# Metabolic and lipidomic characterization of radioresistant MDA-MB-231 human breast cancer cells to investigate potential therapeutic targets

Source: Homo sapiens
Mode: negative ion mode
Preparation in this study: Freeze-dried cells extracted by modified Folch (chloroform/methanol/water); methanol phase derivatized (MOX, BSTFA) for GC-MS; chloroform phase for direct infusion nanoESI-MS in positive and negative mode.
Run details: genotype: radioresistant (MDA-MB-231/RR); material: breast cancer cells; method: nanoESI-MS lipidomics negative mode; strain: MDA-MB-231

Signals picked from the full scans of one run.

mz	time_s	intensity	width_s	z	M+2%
864.6	77	3.5e3	8	-	-
509.0	77	5.0e3	8	-	-
630.7	77	3.7e3	15	-	-
1088.3	77	3.0e3	8	-	-
624.1	77	2.9e3	6	-	-
550.1	77	4.6e3	6	-	-
592.9	77	4.4e3	4	-	-
819.7	77	3.5e3	4	-	-
833.6	77	3.3e3	6	-	-
864.6	77	3.1e3	9	-	-
591.6	77	3.0e3	2	-	-
615.9	77	6.7e3	7	-	-
583.5	77	5.7e3	6	-	-
750.6	77	4.6e3	3	-	-
758.0	77	4.5e3	1	-	-
579.0	77	4.0e3	4	-	-
632.1	77	3.8e3	11	-	-
1040.4	77	3.3e3	6	-	-
816.6	77	2.9e3	1	-	-
538.2	77	4.9e3	9	-	-
579.9	77	4.8e3	4	-	-
764.5	77	4.1e3	9	1	-
615.7	78	5.5e3	4	-	-
808.8	78	5.4e3	9	1	-
886.8	78	5.3e3	2	-	-
836.4	78	4.2e3	3	-	-
551.5	78	3.8e3	2	-	-
616.6	78	3.7e3	4	-	-
883.6	78	3.3e3	6	-	-
1064.2	78	3.2e3	13	-	-
838.5	78	2.9e3	5	-	-
719.6	78	4.7e3	10	-	-
719.8	78	3.7e3	2	-	-
861.5	78	3.7e3	3	-	-
1041.6	78	3.4e3	9	-	-
774.5	78	3.3e3	5	-	-
569.2	78	3.0e3	7	-	-
558.4	78	6.4e3	5	-	-
614.3	78	5.1e3	5	-	-
597.6	78	4.0e3	5	-	-
1059.4	78	3.4e3	6	1	-
888.6	78	3.2e3	3	1	-
773.6	78	3.0e3	8	-	-
594.8	78	5.0e3	2	-	-
557.9	78	3.6e3	4	-	-
840.4	78	3.0e3	2	-	-
1088.0	78	2.8e3	3	-	-
1062.9	78	3.1e3	6	-	-
722.5	78	3.6e3	5	-	-
605.0	78	3.1e3	10	-	-
621.3	78	2.9e3	2	-	-
721.5	78	2.9e3	3	-	-
622.1	78	2.8e3	10	-	-
767.5	78	2.8e3	3	-	-
536.5	78	6.7e3	2	-	-
567.4	78	4.5e3	5	-	-
805.3	78	4.1e3	7	-	-
844.4	78	3.3e3	8	-	-
558.6	78	5.9e3	1	-	-
583.2	78	4.9e3	1	-	-
590.3	78	4.9e3	4	-	-
718.8	78	4.8e3	1	-	-
1067.5	78	4.2e3	7	-	-
626.1	78	3.5e3	7	-	-
1069.5	78	3.0e3	8	-	-
1031.0	78	2.8e3	3	-	-
846.6	78	2.8e3	1	1	-
641.2	78	2.8e3	8	-	-
785.3	79	6.2e3	1	-	-
762.4	79	3.8e3	5	-	-
1049.6	79	3.0e3	1	1	-
835.5	79	4.6e3	10	-	-
592.5	79	3.8e3	1	-	-
791.4	79	3.5e3	7	-	-
633.3	79	3.3e3	3	-	-
1069.6	79	2.9e3	7	-	-
590.9	79	2.8e3	1	-	-
807.3	79	6.2e3	4	-	-
611.7	79	5.7e3	13	-	-
835.4	79	4.9e3	4	-	-
1062.4	79	3.6e3	2	-	-
766.5	79	3.5e3	5	-	-
1012.6	79	3.2e3	8	-	-
757.4	79	2.9e3	8	-	-
642.4	79	2.9e3	2	-	-
775.8	79	2.9e3	2	-	-
866.5	79	2.8e3	6	-	-
749.5	79	4.7e3	2	-	-
790.0	79	4.6e3	3	-	-
1063.7	79	4.0e3	5	-	-
820.4	79	2.8e3	8	-	-
606.0	79	2.8e3	2	-	-
818.6	79	4.5e3	1	-	-
557.1	79	4.1e3	3	-	-
588.9	79	3.7e3	6	-	-
639.7	79	3.6e3	3	-	-
566.8	79	3.5e3	1	-	-
834.8	79	3.0e3	2	-	-
589.9	79	5.5e3	8	-	-
750.6	79	4.4e3	4	-	-
617.2	79	3.7e3	3	-	-
589.7	79	3.3e3	2	-	-
746.4	79	3.2e3	2	-	-
1061.5	79	3.1e3	1	-	-
804.5	79	3.0e3	5	-	-
887.6	79	6.7e3	6	-	-
883.5	79	2.8e3	7	-	-
588.1	79	5.2e3	6	-	-
577.5	79	4.7e3	3	-	-
614.0	79	4.4e3	9	-	-
863.5	79	4.3e3	3	-	-
567.8	79	4.2e3	1	-	-
591.2	79	3.5e3	9	-	-
511.2	79	3.4e3	1	-	-
745.5	79	3.1e3	5	-	-
569.2	79	3.0e3	8	-	-
747.7	80	6.8e3	1	-	-
833.5	80	3.9e3	6	-	-
612.7	80	4.9e3	2	-	-
606.5	80	4.6e3	6	-	-
862.5	80	3.6e3	5	-	-
581.3	80	3.2e3	3	-	-
693.5	80	3.1e3	11	-	-
818.4	80	6.3e3	4	-	-
587.3	80	6.2e3	1	-	-
551.1	80	4.1e3	7	-	-
631.0	80	4.0e3	10	-	-
766.6	80	4.0e3	2	-	-
601.0	80	3.0e3	3	-	-
774.7	80	2.9e3	1	-	-
622.3	80	2.8e3	2	-	-
537.9	80	6.0e3	11	-	-
591.8	80	4.8e3	3	-	-
575.7	80	4.0e3	2	-	-
746.7	80	3.5e3	7	-	-
612.3	80	6.6e3	7	-	-
718.6	80	6.5e3	6	1	-
790.4	80	5.9e3	6	-	-
1042.6	80	3.7e3	5	-	-
820.5	80	3.4e3	4	-	-
721.6	80	3.2e3	5	-	-
835.8	80	3.0e3	1	-	-
634.2	80	3.0e3	9	-	-
1068.9	80	3.0e3	8	-	-
911.8	80	2.8e3	3	-	-
580.1	80	5.1e3	7	-	-
836.5	80	3.7e3	9	-	-
816.6	80	3.1e3	2	-	-
1062.8	80	2.8e3	2	-	-
568.2	80	6.9e3	11	-	-
886.5	80	6.5e3	3	-	-
581.0	80	4.0e3	13	-	-
774.4	80	3.9e3	8	-	-
1039.6	80	3.1e3	7	-	-
716.6	80	2.9e3	5	-	-
592.2	80	5.5e3	6	-	-
831.9	80	3.9e3	13	-	-
792.5	80	3.8e3	3	-	-
888.6	80	3.4e3	5	-	-
618.2	80	3.4e3	6	-	-
1061.1	80	3.1e3	19	-	-
744.7	80	3.0e3	3	-	-
576.9	80	3.0e3	2	-	-
1043.8	80	2.8e3	5	1	-
586.3	81	6.7e3	1	-	-
583.1	81	6.4e3	2	-	-
582.6	81	5.3e3	2	-	-
534.2	81	3.4e3	3	-	-
806.1	81	3.4e3	3	-	-
606.9	81	6.0e3	6	-	-
583.7	81	5.4e3	3	-	-
833.6	81	4.3e3	3	-	-
790.0	81	4.2e3	1	-	-
579.6	81	3.4e3	1	-	-
831.3	81	3.2e3	7	-	-
626.3	81	3.0e3	5	-	-
837.5	81	3.0e3	5	-	-
722.6	81	4.0e3	2	-	-
816.3	81	3.0e3	6	-	-
484.4	81	2.9e3	3	-	-
745.6	81	2.9e3	6	-	-
808.9	81	5.4e3	9	-	-
863.6	81	5.1e3	9	-	-
595.6	81	5.1e3	4	-	-
1068.6	81	4.4e3	7	-	-
559.6	81	4.2e3	4	-	-
834.5	81	4.1e3	5	-	-
613.7	81	4.0e3	2	-	-
718.2	81	3.6e3	2	-	-
775.7	81	3.6e3	1	1	-
804.5	81	3.6e3	2	-	-
1042.0	81	3.1e3	22	1	-
767.5	81	2.8e3	8	-	-
742.6	81	2.8e3	6	-	-
1070.5	81	2.7e3	4	-	-
537.7	81	4.2e3	2	-	-
762.4	81	3.9e3	8	-	-
632.9	81	3.7e3	10	-	-
832.6	81	3.5e3	11	-	-
865.6	81	2.8e3	6	1	-
